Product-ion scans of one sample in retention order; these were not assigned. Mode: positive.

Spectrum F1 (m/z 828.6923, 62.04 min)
mz 183.9952; intensity 38 | mz 643.6439; intensity 10 | mz 645.6453; intensity 11 | mz 686.6140; intensity 13 | mz 687.6637; intensity 100 | mz 768.6737; intensity 12
mz 769.5817; intensity 44 | mz 770.6090; intensity 13 | mz 785.5825; intensity 35 | mz 810.7448; intensity 40

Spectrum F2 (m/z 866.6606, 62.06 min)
mz 183.9886; intensity 100 | mz 681.6968; intensity 26 | mz 784.7115; intensity 7 | mz 807.6710; intensity 7 | mz 808.7592; intensity 5 | mz 848.8055; intensity 5

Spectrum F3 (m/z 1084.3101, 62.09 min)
mz 251.0764; intensity 14 | mz 266.9744; intensity 36 | mz 281.0161; intensity 22 | mz 340.8964; intensity 43 | mz 354.9956; intensity 100 | mz 371.1722; intensity 98
mz 429.0971; intensity 31 | mz 445.1313; intensity 57 | mz 503.1226; intensity 28 | mz 837.6389; intensity 15

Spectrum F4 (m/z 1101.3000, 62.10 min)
mz 341.0468; intensity 37 | mz 355.0377; intensity 41 | mz 477.5403; intensity 37 | mz 576.3152; intensity 37 | mz 827.9163; intensity 66 | mz 913.4987; intensity 44
mz 936.3119; intensity 81 | mz 983.3186; intensity 55 | mz 1048.2446; intensity 41 | mz 1083.9789; intensity 100

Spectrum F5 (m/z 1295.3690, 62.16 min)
mz 355.0468; intensity 6 | mz 357.1689; intensity 6 | mz 429.2112; intensity 26 | mz 431.1879; intensity 16 | mz 505.2305; intensity 5 | mz 808.9807; intensity 8
mz 1244.0753; intensity 6 | mz 1245.1445; intensity 8 | mz 1260.5593; intensity 30 | mz 1261.3457; intensity 100

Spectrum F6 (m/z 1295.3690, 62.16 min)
mz 266.9995; intensity 8 | mz 325.1345; intensity 5 | mz 355.1404; intensity 43 | mz 415.1875; intensity 8 | mz 429.2411; intensity 24 | mz 430.2395; intensity 22
mz 503.2991; intensity 8 | mz 1235.8726; intensity 5 | mz 1244.3370; intensity 10 | mz 1260.2412; intensity 100

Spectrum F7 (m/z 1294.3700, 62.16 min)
mz 340.9709; intensity 12 | mz 355.1254; intensity 29 | mz 371.0974; intensity 8 | mz 429.1495; intensity 31 | mz 503.1999; intensity 20 | mz 725.3512; intensity 6
mz 1242.7975; intensity 8 | mz 1257.2272; intensity 7 | mz 1258.6656; intensity 34 | mz 1259.3037; intensity 100

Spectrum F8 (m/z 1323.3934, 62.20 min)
mz 341.0455; intensity 13 | mz 342.0950; intensity 15 | mz 355.0923; intensity 20 | mz 429.1893; intensity 43 | mz 431.0977; intensity 12 | mz 445.7275; intensity 12
mz 447.1486; intensity 23 | mz 520.9468; intensity 22 | mz 800.3923; intensity 12 | mz 1261.3448; intensity 100

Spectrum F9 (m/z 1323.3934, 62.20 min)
mz 341.0236; intensity 52 | mz 355.0637; intensity 95 | mz 356.1944; intensity 21 | mz 429.1723; intensity 100 | mz 430.1576; intensity 90 | mz 503.1462; intensity 58
mz 504.1912; intensity 26 | mz 1022.2172; intensity 27 | mz 1259.4077; intensity 18 | mz 1260.3658; intensity 64

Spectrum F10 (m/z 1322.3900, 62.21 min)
mz 298.9799; intensity 14 | mz 327.0125; intensity 16 | mz 340.9748; intensity 34 | mz 354.9833; intensity 79 | mz 371.0249; intensity 24 | mz 429.1324; intensity 77
mz 445.1079; intensity 33 | mz 503.1646; intensity 85 | mz 1258.0938; intensity 12 | mz 1259.3276; intensity 100

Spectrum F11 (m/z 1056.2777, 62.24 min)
mz 341.0400; intensity 56 | mz 355.1445; intensity 100 | mz 356.0605; intensity 65 | mz 357.0759; intensity 52 | mz 371.0744; intensity 93 | mz 372.1132; intensity 62
mz 373.1840; intensity 44 | mz 429.2004; intensity 63 | mz 445.1675; intensity 72 | mz 447.1284; intensity 46

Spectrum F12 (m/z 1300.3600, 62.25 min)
mz 266.7389; intensity 20 | mz 323.3830; intensity 19 | mz 476.0628; intensity 18 | mz 514.1036; intensity 22 | mz 587.5949; intensity 20 | mz 702.7542; intensity 19
mz 1115.1475; intensity 21 | mz 1138.8600; intensity 22 | mz 1156.8479; intensity 36 | mz 1297.3380; intensity 100

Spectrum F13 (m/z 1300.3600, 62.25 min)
mz 357.1126; intensity 16 | mz 1263.9305; intensity 15 | mz 1265.2931; intensity 100

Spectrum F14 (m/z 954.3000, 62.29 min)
mz 237.0789; intensity 100 | mz 238.0791; intensity 25 | mz 239.0759; intensity 18 | mz 311.0936; intensity 4

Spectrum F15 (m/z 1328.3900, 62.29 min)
mz 282.0970; intensity 24 | mz 341.9841; intensity 22 | mz 343.1008; intensity 23 | mz 355.0976; intensity 29 | mz 356.9940; intensity 40 | mz 360.1416; intensity 21
mz 430.0284; intensity 81 | mz 431.1809; intensity 55 | mz 1265.3273; intensity 100 | mz 1266.2134; intensity 34

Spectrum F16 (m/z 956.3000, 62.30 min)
mz 237.0786; intensity 100 | mz 238.0792; intensity 36 | mz 239.0754; intensity 36 | mz 240.0751; intensity 6 | mz 250.9338; intensity 6 | mz 313.0954; intensity 8
mz 666.0296; intensity 6 | mz 863.7939; intensity 6 | mz 900.4647; intensity 8 | mz 930.9987; intensity 6

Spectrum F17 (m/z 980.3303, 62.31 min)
mz 281.0001; intensity 36 | mz 355.0952; intensity 31 | mz 429.1426; intensity 53 | mz 503.0215; intensity 43 | mz 736.7415; intensity 14 | mz 801.3195; intensity 16
mz 902.5991; intensity 17 | mz 903.3748; intensity 100 | mz 920.7771; intensity 19 | mz 962.2874; intensity 32

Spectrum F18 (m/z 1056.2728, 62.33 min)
mz 266.9681; intensity 24 | mz 281.0371; intensity 34 | mz 325.0032; intensity 13 | mz 341.0324; intensity 35 | mz 355.0854; intensity 77 | mz 371.0760; intensity 100
mz 429.1162; intensity 51 | mz 445.2354; intensity 69 | mz 503.1449; intensity 19 | mz 519.1614; intensity 20

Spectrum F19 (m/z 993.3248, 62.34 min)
mz 756.4225; intensity 100 | mz 787.9036; intensity 49 | mz 810.8577; intensity 59 | mz 830.8397; intensity 49 | mz 831.8835; intensity 48 | mz 894.8831; intensity 55
mz 911.7755; intensity 77 | mz 923.4733; intensity 52 | mz 934.7283; intensity 85 | mz 948.9191; intensity 50

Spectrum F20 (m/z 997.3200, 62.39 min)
mz 389.1983; intensity 17 | mz 609.5353; intensity 11 | mz 745.5129; intensity 19 | mz 809.8396; intensity 14 | mz 835.7751; intensity 100 | mz 836.7313; intensity 27
mz 851.8390; intensity 13 | mz 939.8625; intensity 16 | mz 978.9049; intensity 28 | mz 979.9045; intensity 17

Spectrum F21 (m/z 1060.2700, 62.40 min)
mz 341.0154; intensity 66 | mz 355.1136; intensity 88 | mz 356.1060; intensity 81 | mz 357.0550; intensity 91 | mz 371.1456; intensity 93 | mz 372.1392; intensity 73
mz 373.1297; intensity 94 | mz 430.0182; intensity 56 | mz 446.3220; intensity 71 | mz 447.1626; intensity 100

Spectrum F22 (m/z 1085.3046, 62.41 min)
mz 281.1474; intensity 46 | mz 355.0367; intensity 100 | mz 356.1533; intensity 51 | mz 357.0319; intensity 48 | mz 429.1167; intensity 61 | mz 445.2231; intensity 61
mz 1026.2456; intensity 62 | mz 1051.2177; intensity 47 | mz 1068.0759; intensity 66 | mz 1068.9878; intensity 51

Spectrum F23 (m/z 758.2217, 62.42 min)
mz 149.0448; intensity 68 | mz 184.0731; intensity 26 | mz 221.0840; intensity 41 | mz 225.0427; intensity 32 | mz 281.0511; intensity 80 | mz 299.0616; intensity 100
mz 341.0178; intensity 48 | mz 355.0696; intensity 44 | mz 359.0284; intensity 74 | mz 415.0366; intensity 53

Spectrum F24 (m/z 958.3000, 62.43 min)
mz 177.9296; intensity 4 | mz 237.0792; intensity 9 | mz 238.0805; intensity 5 | mz 789.3468; intensity 5 | mz 825.4565; intensity 5 | mz 844.3890; intensity 8
mz 845.4002; intensity 19 | mz 900.4591; intensity 14 | mz 901.4617; intensity 100 | mz 902.4651; intensity 37

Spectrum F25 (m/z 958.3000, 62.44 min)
mz 237.0084; intensity 4 | mz 901.5587; intensity 10 | mz 902.5334; intensity 6 | mz 909.1957; intensity 100

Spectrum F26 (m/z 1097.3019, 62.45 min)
mz 772.5951; intensity 31 | mz 813.5771; intensity 30 | mz 835.6284; intensity 45 | mz 836.6647; intensity 32 | mz 900.1466; intensity 28 | mz 915.6996; intensity 34
mz 1021.4601; intensity 27 | mz 1038.1843; intensity 52 | mz 1080.0009; intensity 61 | mz 1081.1785; intensity 100

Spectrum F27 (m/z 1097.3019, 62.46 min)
mz 677.6918; intensity 25 | mz 689.6429; intensity 29 | mz 787.6685; intensity 31 | mz 809.7980; intensity 33 | mz 813.7919; intensity 56 | mz 835.9396; intensity 54
mz 1037.1400; intensity 51 | mz 1038.1591; intensity 38 | mz 1078.9816; intensity 100 | mz 1079.8893; intensity 95

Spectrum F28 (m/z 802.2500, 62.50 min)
mz 184.0765; intensity 100 | mz 185.0781; intensity 8 | mz 371.1423; intensity 6 | mz 659.7958; intensity 5 | mz 660.6860; intensity 51 | mz 661.6743; intensity 19
mz 678.7783; intensity 7 | mz 759.6178; intensity 39 | mz 783.7769; intensity 12 | mz 784.8057; intensity 7

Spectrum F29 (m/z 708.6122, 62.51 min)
mz 184.0729; intensity 37 | mz 185.0764; intensity 9 | mz 495.2651; intensity 59 | mz 551.3269; intensity 100 | mz 607.3893; intensity 59 | mz 663.4525; intensity 16

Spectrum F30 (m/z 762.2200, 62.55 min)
mz 149.0447; intensity 20 | mz 184.0731; intensity 100 | mz 221.0840; intensity 9 | mz 281.0510; intensity 11 | mz 283.0482; intensity 13 | mz 299.0616; intensity 14
mz 300.0620; intensity 9 | mz 301.0588; intensity 18 | mz 361.0256; intensity 12 | mz 417.0341; intensity 9

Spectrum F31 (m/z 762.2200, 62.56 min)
mz 183.9967; intensity 75 | mz 280.9816; intensity 65 | mz 281.9900; intensity 48 | mz 282.9926; intensity 92 | mz 283.9919; intensity 36 | mz 431.0926; intensity 62
mz 433.0508; intensity 32 | mz 505.0869; intensity 92 | mz 506.0974; intensity 67 | mz 507.0867; intensity 100

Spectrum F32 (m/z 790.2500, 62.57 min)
mz 184.0265; intensity 100 | mz 185.0087; intensity 23 | mz 186.0067; intensity 8 | mz 771.7950; intensity 15

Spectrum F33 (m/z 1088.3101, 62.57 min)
mz 341.0086; intensity 39 | mz 355.0535; intensity 37 | mz 372.0963; intensity 34 | mz 373.1417; intensity 33 | mz 374.0613; intensity 34 | mz 447.2064; intensity 45
mz 1027.9669; intensity 32 | mz 1039.3367; intensity 64 | mz 1070.0458; intensity 100 | mz 1071.0565; intensity 68

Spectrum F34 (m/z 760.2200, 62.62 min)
mz 149.0448; intensity 99 | mz 184.0731; intensity 74 | mz 221.0841; intensity 53 | mz 281.0511; intensity 77 | mz 299.0616; intensity 100 | mz 301.0588; intensity 48
mz 341.0178; intensity 42 | mz 359.0283; intensity 60 | mz 361.0259; intensity 51 | mz 417.0348; intensity 45

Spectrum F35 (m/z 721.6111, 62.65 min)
mz 184.0090; intensity 100 | mz 185.0226; intensity 20 | mz 580.5400; intensity 7 | mz 597.6100; intensity 5 | mz 661.5509; intensity 19 | mz 676.7678; intensity 6
mz 703.6698; intensity 8

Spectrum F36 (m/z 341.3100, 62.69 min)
mz 81.1015; intensity 24 | mz 95.0477; intensity 29 | mz 97.0860; intensity 32 | mz 109.0888; intensity 25 | mz 111.1448; intensity 18 | mz 123.0866; intensity 23
mz 267.2533; intensity 59 | mz 285.2633; intensity 100 | mz 324.9998; intensity 30 | mz 325.9959; intensity 20

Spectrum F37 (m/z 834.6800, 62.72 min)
mz 446.4544; intensity 8 | mz 649.6335; intensity 8 | mz 652.7798; intensity 5 | mz 774.6670; intensity 13 | mz 775.7067; intensity 13 | mz 776.6790; intensity 100

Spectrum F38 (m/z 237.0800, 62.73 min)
mz 116.9681; intensity 54 | mz 134.9786; intensity 8 | mz 195.0359; intensity 100 | mz 237.0825; intensity 15

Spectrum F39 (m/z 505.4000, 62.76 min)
mz 281.0084; intensity 52 | mz 281.9692; intensity 23 | mz 283.0143; intensity 90 | mz 343.0564; intensity 13 | mz 416.2929; intensity 11 | mz 417.1583; intensity 34
mz 447.3498; intensity 10 | mz 460.3044; intensity 41 | mz 487.4384; intensity 100 | mz 489.1011; intensity 10

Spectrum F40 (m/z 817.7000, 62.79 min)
mz 184.0733; intensity 100 | mz 185.0770; intensity 22 | mz 186.0777; intensity 10

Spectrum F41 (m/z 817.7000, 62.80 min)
mz 183.9953; intensity 100 | mz 184.9903; intensity 25 | mz 185.9497; intensity 9 | mz 758.5969; intensity 5 | mz 798.8101; intensity 8 | mz 799.7361; intensity 15

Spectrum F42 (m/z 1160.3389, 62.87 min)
mz 341.1339; intensity 12 | mz 355.1046; intensity 33 | mz 356.1140; intensity 18 | mz 429.1290; intensity 34 | mz 430.1125; intensity 24 | mz 503.1595; intensity 14
mz 504.1974; intensity 14 | mz 1112.2413; intensity 100 | mz 1125.8132; intensity 12 | mz 1126.4800; intensity 31

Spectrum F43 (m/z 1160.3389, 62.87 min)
mz 281.0448; intensity 15 | mz 341.0242; intensity 19 | mz 355.0842; intensity 61 | mz 429.1207; intensity 80 | mz 445.1798; intensity 11 | mz 503.1151; intensity 36
mz 577.0731; intensity 10 | mz 1110.6343; intensity 25 | mz 1111.3082; intensity 100 | mz 1125.4542; intensity 36

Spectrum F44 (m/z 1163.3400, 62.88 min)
mz 281.0675; intensity 14 | mz 355.0749; intensity 29 | mz 356.0533; intensity 18 | mz 357.0977; intensity 10 | mz 429.1572; intensity 31 | mz 430.0451; intensity 29
mz 431.1821; intensity 17 | mz 1112.9084; intensity 14 | mz 1114.2593; intensity 100 | mz 1128.2908; intensity 38

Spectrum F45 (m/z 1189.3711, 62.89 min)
mz 281.0256; intensity 28 | mz 355.0014; intensity 72 | mz 356.0574; intensity 29 | mz 357.0452; intensity 27 | mz 429.0829; intensity 100 | mz 430.1523; intensity 40
mz 431.0837; intensity 54 | mz 503.0907; intensity 22 | mz 1113.0662; intensity 83 | mz 1127.3817; intensity 34

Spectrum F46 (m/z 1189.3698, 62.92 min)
mz 281.0990; intensity 35 | mz 355.0529; intensity 86 | mz 356.1192; intensity 43 | mz 429.0885; intensity 100 | mz 430.1523; intensity 71 | mz 445.0712; intensity 24
mz 503.1943; intensity 31 | mz 504.1542; intensity 23 | mz 1112.3929; intensity 58 | mz 1126.3633; intensity 31

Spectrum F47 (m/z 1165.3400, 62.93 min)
mz 355.1218; intensity 14 | mz 356.0395; intensity 16 | mz 357.0400; intensity 17 | mz 429.0896; intensity 14 | mz 430.1368; intensity 17 | mz 431.0733; intensity 27
mz 432.1022; intensity 15 | mz 1115.3768; intensity 23 | mz 1116.2837; intensity 100 | mz 1130.2405; intensity 35

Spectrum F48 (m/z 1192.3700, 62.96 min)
mz 341.0721; intensity 36 | mz 355.0699; intensity 58 | mz 356.1174; intensity 91 | mz 357.1319; intensity 54 | mz 429.1606; intensity 77 | mz 430.2726; intensity 48
mz 431.0708; intensity 100 | mz 1115.3572; intensity 82 | mz 1128.7168; intensity 38 | mz 1129.4685; intensity 88

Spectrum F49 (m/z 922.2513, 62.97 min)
mz 237.0327; intensity 100 | mz 311.0956; intensity 15 | mz 341.0076; intensity 7 | mz 355.0264; intensity 11 | mz 371.0687; intensity 12 | mz 385.1148; intensity 8
mz 429.1105; intensity 12 | mz 445.1155; intensity 11 | mz 459.1623; intensity 8 | mz 607.1688; intensity 10

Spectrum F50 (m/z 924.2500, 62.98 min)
mz 237.0790; intensity 100 | mz 238.0795; intensity 23 | mz 239.0750; intensity 18

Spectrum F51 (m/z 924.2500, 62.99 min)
mz 207.1035; intensity 12 | mz 237.0416; intensity 100 | mz 238.0982; intensity 32 | mz 239.0462; intensity 33 | mz 311.1770; intensity 14 | mz 371.3091; intensity 8
mz 431.1672; intensity 7 | mz 445.3040; intensity 7 | mz 461.2338; intensity 7 | mz 609.2787; intensity 11

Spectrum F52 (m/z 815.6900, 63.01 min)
mz 184.0542; intensity 100 | mz 185.1124; intensity 10 | mz 796.8455; intensity 5 | mz 797.7845; intensity 12

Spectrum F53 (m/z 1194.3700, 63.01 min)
mz 343.0883; intensity 41 | mz 356.1804; intensity 77 | mz 357.1249; intensity 71 | mz 358.1553; intensity 68 | mz 429.1376; intensity 61 | mz 431.0701; intensity 100
mz 432.1261; intensity 92 | mz 433.2164; intensity 56 | mz 1116.7111; intensity 44 | mz 1117.4698; intensity 69

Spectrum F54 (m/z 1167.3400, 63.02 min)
mz 379.0695; intensity 77 | mz 533.5633; intensity 75 | mz 561.8198; intensity 85 | mz 886.9186; intensity 73 | mz 992.9742; intensity 75 | mz 1008.9615; intensity 98
mz 1053.1615; intensity 84 | mz 1152.2668; intensity 100

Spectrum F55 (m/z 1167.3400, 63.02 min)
mz 432.1369; intensity 20 | mz 1118.2793; intensity 100 | mz 1132.3416; intensity 37

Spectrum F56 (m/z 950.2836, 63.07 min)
mz 613.6656; intensity 26 | mz 616.9666; intensity 33 | mz 810.1727; intensity 30 | mz 810.7941; intensity 75 | mz 873.4211; intensity 37 | mz 886.9594; intensity 80
mz 889.9592; intensity 48 | mz 890.8063; intensity 80 | mz 931.9429; intensity 47 | mz 932.8680; intensity 100

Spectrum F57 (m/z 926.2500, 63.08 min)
mz 207.1047; intensity 12 | mz 236.9978; intensity 100 | mz 238.1504; intensity 53 | mz 238.9755; intensity 60 | mz 240.0956; intensity 13 | mz 312.1024; intensity 12
mz 371.0911; intensity 12 | mz 387.1409; intensity 11 | mz 431.0974; intensity 14 | mz 866.7589; intensity 11

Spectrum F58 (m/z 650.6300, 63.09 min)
mz 594.4821; intensity 7 | mz 605.7348; intensity 4 | mz 632.6627; intensity 100 | mz 633.6096; intensity 6

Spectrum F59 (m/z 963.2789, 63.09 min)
mz 540.4512; intensity 20 | mz 811.0754; intensity 21 | mz 881.8918; intensity 33 | mz 889.8210; intensity 22 | mz 902.7799; intensity 50 | mz 919.7422; intensity 30
mz 926.8042; intensity 22 | mz 927.8104; intensity 32 | mz 944.8059; intensity 64 | mz 945.9417; intensity 100

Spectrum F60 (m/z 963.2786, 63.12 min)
mz 549.5950; intensity 42 | mz 655.4301; intensity 44 | mz 803.8424; intensity 81 | mz 835.4318; intensity 47 | mz 871.6912; intensity 62 | mz 905.6808; intensity 66
mz 933.6809; intensity 97 | mz 935.9242; intensity 47 | mz 946.9957; intensity 100 | mz 947.8882; intensity 92

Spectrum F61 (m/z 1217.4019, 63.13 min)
mz 490.2388; intensity 79 | mz 563.2306; intensity 67 | mz 664.6949; intensity 100 | mz 726.9590; intensity 62 | mz 894.5499; intensity 98 | mz 999.6998; intensity 66
mz 1056.9392; intensity 75 | mz 1076.9536; intensity 82 | mz 1160.9048; intensity 69 | mz 1182.3641; intensity 72

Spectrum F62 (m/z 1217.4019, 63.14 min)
mz 733.9596; intensity 39 | mz 916.3885; intensity 30 | mz 932.6112; intensity 39 | mz 1021.8789; intensity 41 | mz 1099.1320; intensity 35 | mz 1126.1101; intensity 63
mz 1149.7135; intensity 34 | mz 1173.7931; intensity 46 | mz 1186.0508; intensity 30 | mz 1199.8784; intensity 100

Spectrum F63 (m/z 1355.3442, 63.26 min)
mz 639.2039; intensity 16 | mz 673.7755; intensity 21 | mz 717.6564; intensity 15 | mz 983.6714; intensity 15 | mz 1124.0582; intensity 17 | mz 1298.0320; intensity 16
mz 1321.2494; intensity 16 | mz 1338.3789; intensity 100 | mz 1339.3214; intensity 16 | mz 1340.8879; intensity 19

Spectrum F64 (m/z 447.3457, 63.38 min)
mz 99.0836; intensity 15 | mz 141.0570; intensity 67 | mz 149.0448; intensity 6 | mz 289.1209; intensity 100 | mz 307.1788; intensity 34 | mz 431.1059; intensity 9

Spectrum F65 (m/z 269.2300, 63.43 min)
mz 93.0675; intensity 29 | mz 159.0591; intensity 27 | mz 173.0536; intensity 30 | mz 175.1301; intensity 40 | mz 177.1245; intensity 29 | mz 189.1217; intensity 40
mz 199.1025; intensity 33 | mz 213.0934; intensity 100 | mz 227.1080; intensity 30 | mz 251.1454; intensity 33

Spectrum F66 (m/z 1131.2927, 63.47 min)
mz 340.9796; intensity 52 | mz 355.0829; intensity 100 | mz 357.0690; intensity 48 | mz 371.0105; intensity 72 | mz 372.0317; intensity 50 | mz 429.1383; intensity 43
mz 431.1498; intensity 41 | mz 445.1009; intensity 65 | mz 446.0742; intensity 60 | mz 447.0730; intensity 54

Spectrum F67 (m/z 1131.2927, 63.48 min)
mz 266.9908; intensity 39 | mz 281.0258; intensity 34 | mz 340.9933; intensity 64 | mz 355.0530; intensity 100 | mz 356.0684; intensity 48 | mz 371.1152; intensity 96
mz 372.1213; intensity 56 | mz 429.0774; intensity 47 | mz 445.0682; intensity 79 | mz 446.1417; intensity 53

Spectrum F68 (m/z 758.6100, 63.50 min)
mz 184.0484; intensity 15 | mz 364.2953; intensity 45 | mz 367.3640; intensity 29 | mz 390.3203; intensity 19 | mz 392.3077; intensity 100 | mz 395.3852; intensity 17
mz 420.3494; intensity 38 | mz 503.1181; intensity 12 | mz 617.6825; intensity 11 | mz 740.6866; intensity 30

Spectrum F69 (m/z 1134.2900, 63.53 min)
mz 355.0215; intensity 67 | mz 357.0439; intensity 48 | mz 371.1155; intensity 67 | mz 372.0648; intensity 51 | mz 373.1536; intensity 83 | mz 431.0684; intensity 50
mz 445.1849; intensity 44 | mz 446.3425; intensity 56 | mz 447.2141; intensity 100 | mz 448.1407; intensity 47

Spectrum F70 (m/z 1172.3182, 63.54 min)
mz 620.7393; intensity 54 | mz 776.5220; intensity 65 | mz 801.5322; intensity 44 | mz 890.5636; intensity 46 | mz 924.0424; intensity 44 | mz 957.9807; intensity 44
mz 1020.0762; intensity 56 | mz 1031.9215; intensity 45 | mz 1127.7904; intensity 100 | mz 1156.2389; intensity 64

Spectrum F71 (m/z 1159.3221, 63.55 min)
mz 267.0577; intensity 29 | mz 340.9981; intensity 70 | mz 355.1721; intensity 86 | mz 371.1317; intensity 100 | mz 372.1033; intensity 45 | mz 429.1305; intensity 62
mz 430.1205; intensity 52 | mz 445.1436; intensity 46 | mz 446.1492; intensity 46 | mz 1141.5825; intensity 35

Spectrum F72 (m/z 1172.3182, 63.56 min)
mz 769.8615; intensity 47 | mz 798.3683; intensity 55 | mz 805.9824; intensity 43 | mz 905.0426; intensity 50 | mz 1056.9866; intensity 47 | mz 1112.0106; intensity 100
mz 1126.9962; intensity 74 | mz 1136.9543; intensity 45 | mz 1140.7837; intensity 97 | mz 1154.0233; intensity 95

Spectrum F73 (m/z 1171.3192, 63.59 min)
mz 688.7427; intensity 16 | mz 979.0551; intensity 15 | mz 982.9629; intensity 23 | mz 1110.8799; intensity 15 | mz 1111.8131; intensity 42 | mz 1125.7173; intensity 100
mz 1126.8291; intensity 28 | mz 1135.7810; intensity 22 | mz 1152.9479; intensity 27 | mz 1153.8806; intensity 31

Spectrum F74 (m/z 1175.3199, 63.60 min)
mz 328.0278; intensity 72 | mz 355.0883; intensity 43 | mz 741.6963; intensity 41 | mz 814.2025; intensity 44 | mz 852.9471; intensity 55 | mz 872.7212; intensity 42
mz 901.8953; intensity 47 | mz 967.2302; intensity 47 | mz 1157.1609; intensity 100 | mz 1158.4940; intensity 77

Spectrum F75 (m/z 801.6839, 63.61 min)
mz 184.0248; intensity 100 | mz 544.3923; intensity 5 | mz 545.4049; intensity 7 | mz 578.5896; intensity 5 | mz 660.6339; intensity 17 | mz 783.7288; intensity 25
mz 801.6946; intensity 6

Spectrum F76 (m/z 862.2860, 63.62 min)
mz 206.9270; intensity 8 | mz 236.9846; intensity 100 | mz 311.0278; intensity 13 | mz 355.0167; intensity 9 | mz 371.0725; intensity 10 | mz 385.1554; intensity 7
mz 459.1086; intensity 7 | mz 677.6895; intensity 8 | mz 802.6432; intensity 56 | mz 803.6085; intensity 41

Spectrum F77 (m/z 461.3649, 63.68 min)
mz 85.0815; intensity 24 | mz 99.0799; intensity 30 | mz 141.0518; intensity 69 | mz 148.9645; intensity 8 | mz 155.0385; intensity 50 | mz 289.0727; intensity 100
mz 303.0522; intensity 83 | mz 307.1463; intensity 42 | mz 321.1301; intensity 29 | mz 443.1909; intensity 26

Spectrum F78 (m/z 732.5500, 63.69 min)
mz 183.9793; intensity 100 | mz 364.2574; intensity 37 | mz 365.2445; intensity 5 | mz 369.3253; intensity 11 | mz 392.2912; intensity 10 | mz 393.3048; intensity 5
mz 420.3330; intensity 15 | mz 591.5913; intensity 27 | mz 714.6573; intensity 15 | mz 715.6516; intensity 12

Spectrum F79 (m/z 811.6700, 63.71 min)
mz 183.9979; intensity 24 | mz 627.6084; intensity 5 | mz 628.6350; intensity 5 | mz 670.6844; intensity 19 | mz 750.8351; intensity 6 | mz 751.6903; intensity 79
mz 752.5968; intensity 100 | mz 793.6722; intensity 6

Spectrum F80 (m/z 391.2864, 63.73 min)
mz 113.0660; intensity 32 | mz 148.9651; intensity 94 | mz 166.9516; intensity 20 | mz 260.9756; intensity 24 | mz 279.0957; intensity 100 | mz 373.3128; intensity 9

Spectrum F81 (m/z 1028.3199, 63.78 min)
mz 223.0643; intensity 5 | mz 237.0790; intensity 100 | mz 238.0795; intensity 23 | mz 239.0759; intensity 16 | mz 311.0978; intensity 7

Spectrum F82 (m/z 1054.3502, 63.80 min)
mz 281.1306; intensity 6 | mz 355.1760; intensity 11 | mz 402.3397; intensity 6 | mz 430.2553; intensity 6 | mz 873.1583; intensity 6 | mz 976.9675; intensity 17
mz 978.3057; intensity 100 | mz 994.8539; intensity 6 | mz 1036.8466; intensity 23 | mz 1038.0057; intensity 23

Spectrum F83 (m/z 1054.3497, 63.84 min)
mz 355.2166; intensity 10 | mz 418.4250; intensity 9 | mz 503.2156; intensity 8 | mz 743.3696; intensity 6 | mz 755.1400; intensity 6 | mz 976.7255; intensity 13
mz 977.4215; intensity 100 | mz 1024.8954; intensity 5 | mz 1036.8573; intensity 11 | mz 1037.9056; intensity 6

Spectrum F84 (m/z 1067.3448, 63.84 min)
mz 428.4048; intensity 36 | mz 635.6257; intensity 76 | mz 652.0310; intensity 45 | mz 716.7629; intensity 40 | mz 786.6469; intensity 100 | mz 861.1890; intensity 35
mz 893.1301; intensity 56 | mz 956.6403; intensity 58 | mz 1011.4735; intensity 67 | mz 1012.6626; intensity 89

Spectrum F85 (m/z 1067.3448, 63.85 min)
mz 349.2766; intensity 76 | mz 543.2258; intensity 75 | mz 635.3616; intensity 99 | mz 757.5613; intensity 98 | mz 758.6860; intensity 83 | mz 801.5685; intensity 54
mz 955.7394; intensity 74 | mz 1011.1289; intensity 99 | mz 1036.4464; intensity 100 | mz 1050.0255; intensity 93

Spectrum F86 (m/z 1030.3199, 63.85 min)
mz 163.0595; intensity 6 | mz 237.0789; intensity 100 | mz 238.0793; intensity 44 | mz 239.0759; intensity 46 | mz 240.0777; intensity 8 | mz 311.0968; intensity 6
mz 313.0974; intensity 4

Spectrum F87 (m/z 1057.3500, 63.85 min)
mz 341.1882; intensity 6 | mz 503.1351; intensity 7 | mz 649.6611; intensity 18 | mz 651.5822; intensity 12 | mz 755.7627; intensity 7 | mz 980.2850; intensity 100
mz 998.2761; intensity 9 | mz 998.8835; intensity 6 | mz 1039.3105; intensity 20 | mz 1040.0740; intensity 7

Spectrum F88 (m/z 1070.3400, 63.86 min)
mz 237.0810; intensity 40 | mz 341.0645; intensity 73 | mz 355.0613; intensity 92 | mz 371.0620; intensity 94 | mz 429.1451; intensity 100 | mz 445.1391; intensity 66
mz 503.1174; intensity 51 | mz 935.0610; intensity 53 | mz 995.9237; intensity 56 | mz 1052.2517; intensity 43

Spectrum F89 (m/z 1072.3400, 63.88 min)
mz 266.9999; intensity 82 | mz 281.0976; intensity 76 | mz 341.0486; intensity 78 | mz 355.0886; intensity 100 | mz 357.1879; intensity 82 | mz 371.1107; intensity 57
mz 373.1551; intensity 54 | mz 429.2477; intensity 53 | mz 430.1834; intensity 59 | mz 445.0557; intensity 52

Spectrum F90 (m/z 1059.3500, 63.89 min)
mz 405.3531; intensity 21 | mz 431.2158; intensity 32 | mz 653.8781; intensity 28 | mz 749.8046; intensity 39 | mz 894.8213; intensity 33 | mz 982.2429; intensity 100
mz 983.2633; intensity 46 | mz 998.8815; intensity 32 | mz 1041.0461; intensity 43 | mz 1041.9243; intensity 44

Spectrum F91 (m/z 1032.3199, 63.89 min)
mz 223.0637; intensity 7 | mz 237.0790; intensity 100 | mz 238.0801; intensity 48 | mz 239.0756; intensity 75 | mz 240.0774; intensity 18 | mz 241.0725; intensity 10
mz 310.1819; intensity 4 | mz 391.3137; intensity 5 | mz 682.9745; intensity 5 | mz 1020.9736; intensity 5

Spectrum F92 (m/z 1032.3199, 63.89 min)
mz 652.5513; intensity 5 | mz 982.4476; intensity 11 | mz 983.2834; intensity 100 | mz 1032.3087; intensity 70

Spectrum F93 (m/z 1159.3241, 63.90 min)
mz 355.1352; intensity 73 | mz 356.2101; intensity 48 | mz 371.2079; intensity 56 | mz 372.1803; intensity 76 | mz 429.1311; intensity 99 | mz 905.6453; intensity 68
mz 1112.2792; intensity 100 | mz 1126.2245; intensity 52 | mz 1143.2731; intensity 52 | mz 1144.0723; intensity 49

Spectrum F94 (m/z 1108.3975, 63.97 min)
mz 611.4309; intensity 67 | mz 661.6021; intensity 46 | mz 698.8750; intensity 47 | mz 819.9336; intensity 54 | mz 1006.1180; intensity 52 | mz 1046.4093; intensity 53
mz 1050.1719; intensity 83 | mz 1091.0192; intensity 100 | mz 1091.9241; intensity 91 | mz 1092.6665; intensity 44

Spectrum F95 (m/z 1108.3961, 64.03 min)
mz 547.4123; intensity 24 | mz 835.7435; intensity 46 | mz 838.8223; intensity 24 | mz 998.0305; intensity 21 | mz 1049.0009; intensity 83 | mz 1049.8601; intensity 28
mz 1050.8809; intensity 28 | mz 1072.0857; intensity 26 | mz 1090.1815; intensity 100 | mz 1091.1201; intensity 55

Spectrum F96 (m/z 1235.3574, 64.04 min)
mz 282.1558; intensity 14 | mz 429.2087; intensity 29 | mz 612.4764; intensity 14 | mz 868.7313; intensity 18 | mz 879.5751; intensity 14 | mz 937.4613; intensity 18
mz 1176.9670; intensity 15 | mz 1186.7773; intensity 45 | mz 1187.4816; intensity 100 | mz 1201.3611; intensity 29

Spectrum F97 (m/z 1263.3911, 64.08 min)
mz 341.0706; intensity 23 | mz 355.1229; intensity 44 | mz 429.1818; intensity 43 | mz 430.1219; intensity 36 | mz 503.1502; intensity 23 | mz 504.2821; intensity 43
mz 1187.3372; intensity 100 | mz 1200.5530; intensity 28 | mz 1201.6053; intensity 56 | mz 1234.0601; intensity 17

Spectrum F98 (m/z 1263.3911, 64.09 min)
mz 281.0934; intensity 36 | mz 341.2032; intensity 35 | mz 355.1560; intensity 50 | mz 356.0929; intensity 39 | mz 429.1693; intensity 100 | mz 430.0942; intensity 35
mz 503.2350; intensity 27 | mz 1185.6716; intensity 29 | mz 1186.4474; intensity 21 | mz 1200.4900; intensity 32

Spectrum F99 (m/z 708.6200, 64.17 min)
mz 409.3853; intensity 76 | mz 411.3928; intensity 14 | mz 435.4354; intensity 12 | mz 437.4041; intensity 89 | mz 438.0591; intensity 5 | mz 547.5401; intensity 7
mz 575.5635; intensity 100 | mz 603.5907; intensity 9 | mz 663.4816; intensity 75 | mz 691.6489; intensity 32

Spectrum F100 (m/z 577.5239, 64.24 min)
mz 135.0156; intensity 10 | mz 151.0316; intensity 7 | mz 221.0662; intensity 8 | mz 239.1742; intensity 45 | mz 247.1742; intensity 23 | mz 265.1988; intensity 100
mz 313.2526; intensity 22 | mz 321.2169; intensity 15 | mz 503.4862; intensity 11 | mz 559.5135; intensity 11

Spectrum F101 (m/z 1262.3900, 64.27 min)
mz 265.0791; intensity 10 | mz 281.0781; intensity 45 | mz 341.1245; intensity 18 | mz 355.0576; intensity 65 | mz 371.1190; intensity 7 | mz 429.1430; intensity 100
mz 445.2711; intensity 20 | mz 503.0770; intensity 47 | mz 1185.1195; intensity 41 | mz 1199.6277; intensity 22

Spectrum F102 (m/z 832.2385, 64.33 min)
mz 149.0450; intensity 32 | mz 221.0845; intensity 41 | mz 225.0430; intensity 18 | mz 239.0951; intensity 19 | mz 281.0515; intensity 34 | mz 285.0099; intensity 26
mz 299.0621; intensity 44 | mz 355.0702; intensity 100 | mz 359.0290; intensity 25 | mz 415.0370; intensity 22

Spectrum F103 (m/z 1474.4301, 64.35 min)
mz 431.1228; intensity 12 | mz 599.6699; intensity 56 | mz 600.4862; intensity 23 | mz 601.5508; intensity 13 | mz 621.6499; intensity 9 | mz 627.6003; intensity 8
mz 855.5553; intensity 11 | mz 873.6003; intensity 100 | mz 875.6453; intensity 54 | mz 876.7947; intensity 9

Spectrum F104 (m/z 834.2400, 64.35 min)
mz 149.0448; intensity 55 | mz 221.0840; intensity 60 | mz 225.0428; intensity 29 | mz 239.0947; intensity 28 | mz 281.0511; intensity 46 | mz 285.0095; intensity 35
mz 299.0616; intensity 56 | mz 355.0695; intensity 100 | mz 356.0702; intensity 50 | mz 357.0675; intensity 66

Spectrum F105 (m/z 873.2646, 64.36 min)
mz 184.0446; intensity 36 | mz 533.4458; intensity 53 | mz 599.5568; intensity 96 | mz 616.6570; intensity 44 | mz 731.5885; intensity 45 | mz 732.8430; intensity 66
mz 813.7134; intensity 100 | mz 814.6718; intensity 83 | mz 827.8566; intensity 75 | mz 855.8577; intensity 47

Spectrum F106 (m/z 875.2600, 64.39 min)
mz 575.6638; intensity 8 | mz 601.5275; intensity 5 | mz 733.7051; intensity 95 | mz 734.7357; intensity 70 | mz 751.6855; intensity 9 | mz 815.6639; intensity 7
mz 831.6064; intensity 100 | mz 832.6031; intensity 57 | mz 858.0406; intensity 8 | mz 858.7300; intensity 5

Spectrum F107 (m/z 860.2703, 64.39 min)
mz 355.0442; intensity 39 | mz 503.1257; intensity 31 | mz 603.5300; intensity 22 | mz 674.5876; intensity 42 | mz 675.6671; intensity 43 | mz 773.6112; intensity 33
mz 800.6324; intensity 45 | mz 801.6438; intensity 100 | mz 842.0833; intensity 67 | mz 842.9309; intensity 32

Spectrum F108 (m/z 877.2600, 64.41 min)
mz 184.0331; intensity 9 | mz 577.4883; intensity 6 | mz 735.6761; intensity 87 | mz 736.6421; intensity 100 | mz 817.2866; intensity 7 | mz 818.5833; intensity 11
mz 833.6554; intensity 34 | mz 834.8298; intensity 9 | mz 859.7349; intensity 26 | mz 860.6079; intensity 7

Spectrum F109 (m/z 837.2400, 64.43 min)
mz 146.9817; intensity 23 | mz 149.0447; intensity 24 | mz 221.0841; intensity 25 | mz 356.0709; intensity 27 | mz 357.0671; intensity 49 | mz 358.0677; intensity 38
mz 653.6036; intensity 100 | mz 654.6112; intensity 46 | mz 777.5950; intensity 32 | mz 778.6045; intensity 25

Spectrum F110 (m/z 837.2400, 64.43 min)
mz 282.9813; intensity 11 | mz 355.0387; intensity 19 | mz 356.0391; intensity 30 | mz 357.0214; intensity 50 | mz 358.0188; intensity 41 | mz 359.0066; intensity 22
mz 652.6197; intensity 12 | mz 777.6324; intensity 100 | mz 778.6398; intensity 75 | mz 837.2522; intensity 12

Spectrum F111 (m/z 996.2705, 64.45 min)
mz 223.0634; intensity 12 | mz 237.0789; intensity 100 | mz 238.0795; intensity 23

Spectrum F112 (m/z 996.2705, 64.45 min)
mz 237.0448; intensity 100 | mz 238.0827; intensity 36 | mz 281.1018; intensity 6 | mz 311.1696; intensity 13 | mz 312.1394; intensity 6 | mz 355.0944; intensity 11
mz 356.1265; intensity 7 | mz 371.1420; intensity 6 | mz 429.1839; intensity 8 | mz 608.3124; intensity 7

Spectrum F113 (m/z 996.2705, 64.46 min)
mz 237.0121; intensity 100 | mz 311.0754; intensity 14 | mz 341.0456; intensity 7 | mz 355.1258; intensity 13 | mz 371.0742; intensity 11 | mz 385.1411; intensity 6
mz 429.0768; intensity 10 | mz 445.1165; intensity 8 | mz 607.2657; intensity 6 | mz 681.2377; intensity 7

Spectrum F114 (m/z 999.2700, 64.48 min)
mz 223.0634; intensity 5 | mz 237.0789; intensity 100 | mz 238.0795; intensity 35 | mz 239.0757; intensity 23

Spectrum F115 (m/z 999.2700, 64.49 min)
mz 237.0249; intensity 100 | mz 237.9963; intensity 62 | mz 239.0270; intensity 37 | mz 240.0031; intensity 9 | mz 311.0722; intensity 9 | mz 355.1480; intensity 16
mz 356.0720; intensity 7 | mz 371.0679; intensity 7 | mz 430.0234; intensity 7 | mz 536.2494; intensity 8

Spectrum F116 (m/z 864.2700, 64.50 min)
mz 549.6113; intensity 7 | mz 576.6883; intensity 5 | mz 590.5734; intensity 6 | mz 681.7244; intensity 7 | mz 723.7454; intensity 4 | mz 782.7445; intensity 9
mz 803.7855; intensity 4 | mz 804.7091; intensity 25 | mz 805.6318; intensity 100 | mz 818.8187; intensity 5

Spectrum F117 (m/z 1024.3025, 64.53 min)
mz 341.0513; intensity 23 | mz 371.1041; intensity 29 | mz 584.2147; intensity 21 | mz 670.3220; intensity 20 | mz 805.1571; intensity 26 | mz 835.7111; intensity 37
mz 964.8977; intensity 30 | mz 992.6270; intensity 31 | mz 1005.8477; intensity 100 | mz 1006.9707; intensity 53

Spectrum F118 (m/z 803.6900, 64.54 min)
mz 184.0335; intensity 100 | mz 184.9644; intensity 25 | mz 185.9348; intensity 9 | mz 662.6404; intensity 26 | mz 759.4937; intensity 7 | mz 760.5674; intensity 11
mz 784.8409; intensity 8 | mz 785.7408; intensity 26

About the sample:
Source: Mus musculus
Acquired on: LTQ Orbitrap Velos
Material: lung
Method: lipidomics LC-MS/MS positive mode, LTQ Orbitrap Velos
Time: 2 days
Data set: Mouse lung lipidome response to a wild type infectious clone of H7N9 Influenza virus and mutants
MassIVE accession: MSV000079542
